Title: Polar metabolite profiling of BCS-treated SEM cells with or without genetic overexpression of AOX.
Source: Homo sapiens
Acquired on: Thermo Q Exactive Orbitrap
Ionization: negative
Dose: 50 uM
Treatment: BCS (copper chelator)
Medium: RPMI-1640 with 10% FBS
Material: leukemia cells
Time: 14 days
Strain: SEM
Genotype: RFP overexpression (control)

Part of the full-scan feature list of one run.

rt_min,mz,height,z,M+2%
1.75,534.302,2.6e5,1,-
1.75,456.274,1.6e5,1,-
1.75,745.505,1.1e5,-,-
1.75,769.508,1.1e5,-,-
1.75,619.218,1.0e5,1,-
1.75,591.185,7.1e4,-,-
1.75,328.149,5.9e4,-,-
1.77,328.183,1.7e5,-,-
1.77,473.282,1.6e5,-,-
1.77,435.312,9.7e4,-,-
1.77,668.284,8.5e4,-,-
1.77,417.768,5.8e4,-,-
1.77,883.540,1.2e6,-,-
1.77,836.551,8.1e5,-,-
1.77,786.534,7.6e5,1,-
1.77,760.519,6.5e5,-,-
1.77,812.547,4.0e5,-,-
1.77,811.537,4.0e5,-,-
1.77,98.398,3.7e5,-,-
1.77,861.556,3.3e5,-,-
1.77,857.525,3.2e5,-,-
1.77,774.536,3.0e5,-,-
1.77,863.571,2.7e5,-,-
1.77,87.619,2.1e5,-,-
1.77,449.249,1.4e5,-,-
1.77,911.570,1.3e5,-,-
1.77,913.585,1.1e5,-,-
1.77,353.216,9.5e4,-,-
1.77,273.127,7.0e4,-,-
1.77,379.753,7.0e4,-,-
1.79,626.273,4.4e5,-,-
1.79,280.983,7.4e4,-,-
1.79,697.295,7.2e4,-,-
1.80,284.259,1.2e6,-,-
1.80,764.529,9.8e5,-,-
1.80,312.291,9.7e5,1,-
1.80,748.532,7.0e5,-,-
1.80,183.011,6.7e5,-,-
1.80,751.553,5.2e5,-,-
1.80,434.309,5.1e5,-,-
1.80,282.280,3.7e5,-,-
1.80,328.286,3.7e5,-,-
1.80,298.942,2.9e5,-,-
1.80,750.196,2.5e5,-,-
1.82,265.148,2.9e5,-,-
1.82,750.550,1.3e6,-,-
1.82,722.516,1.0e6,-,-
1.82,767.548,9.4e5,-,-
1.82,749.194,5.8e5,-,-
1.82,309.153,4.8e5,-,-
1.82,323.169,3.9e5,-,-
1.82,743.545,3.6e5,-,-
1.82,325.148,3.2e5,-,-
1.82,295.137,3.1e5,-,-
1.82,739.515,1.5e5,-,-
1.82,268.982,1.4e5,-,-
1.84,426.988,5.9e5,-,-
1.84,269.248,3.0e5,-,-
1.84,341.179,1.7e5,-,-
1.85,260.992,1.3e6,1,-
1.85,868.577,1.1e6,1,-
1.85,870.592,1.1e6,-,-
1.85,735.175,1.1e6,1,20
1.85,742.542,1.1e6,-,-
1.85,721.159,8.4e5,1,-
1.85,422.958,6.7e5,-,-
1.85,259.984,6.3e5,-,-
1.85,281.248,5.9e5,-,-
1.85,309.984,5.9e5,-,-
1.85,257.990,4.7e5,-,-
1.85,723.519,3.7e5,-,-
1.85,716.526,3.6e5,-,-
1.85,314.168,3.4e5,-,-
1.85,363.978,3.4e5,-,-
1.85,738.511,2.9e5,-,-
1.85,154.996,2.8e5,-,-
1.87,289.980,4.7e5,-,-
1.87,185.969,7.9e5,-,-
1.87,305.019,7.4e5,-,-
1.87,168.966,7.1e5,-,-
1.87,105.751,6.4e5,-,-
1.87,94.753,5.8e5,-,-
1.87,815.032,4.0e5,-,-
1.87,506.977,3.5e5,-,-
1.87,179.017,3.5e5,-,-
1.87,289.024,3.5e5,-,-
1.87,334.001,3.4e5,-,-
1.87,182.028,2.7e5,-,-
1.87,327.163,2.6e5,-,-
1.87,94.113,2.5e5,-,-
1.87,106.995,2.2e5,-,-
1.89,391.024,1.3e6,-,-
1.89,224.002,1.0e6,-,-
1.89,447.135,8.5e5,-,-
1.89,365.990,6.7e5,-,-
1.89,350.016,6.6e5,-,-
1.89,283.042,5.7e5,-,-
1.89,228.023,4.7e5,-,-
1.89,410.978,4.5e5,-,-
1.89,290.990,4.4e5,-,-
1.89,353.975,4.0e5,-,-
1.89,316.011,2.1e5,-,-
1.89,336.327,2.1e5,-,-
1.89,325.150,1.3e5,-,-
1.90,275.979,1.0e6,-,-
1.90,818.559,9.8e5,1,-
1.90,94.114,9.1e5,-,-
1.90,420.033,8.0e5,-,-
1.90,151.981,7.4e5,-,-
1.90,382.999,5.9e5,-,-
1.90,847.597,5.4e5,-,-
1.90,123.999,4.8e5,-,-
1.90,337.012,4.0e5,-,-
1.90,832.987,3.7e5,-,-
1.90,799.254,3.7e5,-,-
1.90,108.003,3.6e5,-,-
1.90,154.984,2.9e5,-,-
1.90,277.990,2.3e5,-,-
1.90,229.986,1.5e5,-,-
1.91,225.010,3.2e5,-,-
1.92,792.543,1.2e6,-,-
1.92,798.253,1.0e6,-,-
1.92,212.002,9.2e5,-,-
1.92,842.561,8.2e5,-,-
1.92,744.557,6.6e5,-,-
1.92,352.981,5.7e5,-,-
1.92,366.982,5.1e5,-,-
1.92,233.155,4.8e5,-,-
1.92,239.060,4.7e5,-,-
1.92,239.129,4.6e5,-,-
1.92,844.575,4.5e5,1,-
1.92,871.595,4.4e5,-,-
1.92,241.217,4.0e5,-,-
1.92,485.991,3.9e5,-,-
1.92,794.557,3.4e5,-,-
1.92,765.531,3.4e5,-,-
1.92,351.004,3.2e5,-,-
1.92,341.060,2.4e5,-,-
1.92,269.212,2.2e5,-,-
1.92,288.015,1.9e5,-,-
1.92,153.988,1.6e5,-,-
1.92,266.032,1.5e5,-,-
1.94,393.022,8.4e5,-,-
1.94,349.977,7.9e5,-,-
1.94,227.202,7.4e5,-,-
1.94,318.998,4.8e5,-,-
1.94,458.969,4.5e5,-,-
1.94,332.974,3.4e5,-,-
1.94,617.097,2.9e5,-,-
1.94,279.160,1.3e5,-,-
1.94,456.972,1.1e6,-,-
1.94,394.965,7.4e5,-,-
1.94,205.160,5.2e5,-,-
1.94,639.901,4.0e5,-,-
1.94,251.483,3.7e5,-,-
1.94,213.186,2.4e5,-,-
1.94,354.102,2.1e5,-,-
1.94,473.074,2.0e5,-,-
1.94,506.978,1.7e5,-,-
1.94,294.117,1.6e5,-,-
1.94,257.175,1.5e5,-,-
1.94,505.970,1.3e5,-,-
1.94,253.217,1.2e5,-,-
1.94,254.059,1.1e5,-,-
1.94,138.002,1.1e5,-,-
1.94,307.155,1.1e5,-,-
1.96,617.476,9.2e4,-,-
1.97,269.139,7.0e5,-,-
1.97,350.984,6.4e5,-,-
1.97,848.608,6.4e5,-,-
1.97,185.155,5.3e5,-,-
1.97,551.957,3.9e5,-,-
1.97,503.972,3.9e5,-,-
1.97,249.150,2.9e5,-,-
1.97,499.099,2.3e5,-,-
1.97,402.021,1.8e5,-,-
1.97,267.160,1.5e5,-,-
1.97,528.273,1.4e5,-,-
1.97,261.995,1.4e5,-,-
1.97,872.603,1.3e5,-,-
1.97,221.155,1.2e5,-,-
1.97,378.023,1.2e5,-,-
1.97,223.134,1.2e5,-,-
1.97,247.170,1.1e5,-,-
1.97,640.905,1.0e5,-,-
1.97,255.196,9.7e4,-,-
1.97,234.158,6.2e4,-,-
1.99,422.012,1.0e5,-,-
1.99,699.502,9.8e4,-,-
1.99,356.118,9.3e4,-,-
1.99,258.008,4.9e5,-,-
1.99,860.616,3.8e5,-,-
1.99,216.124,3.1e5,-,-
1.99,211.134,2.2e5,-,-
1.99,761.550,1.7e5,-,-
1.99,252.481,1.3e5,-,-
1.99,235.134,1.3e5,-,-
1.99,334.971,1.3e5,-,-
1.99,220.147,1.1e5,-,-
1.99,832.574,1.0e5,-,-
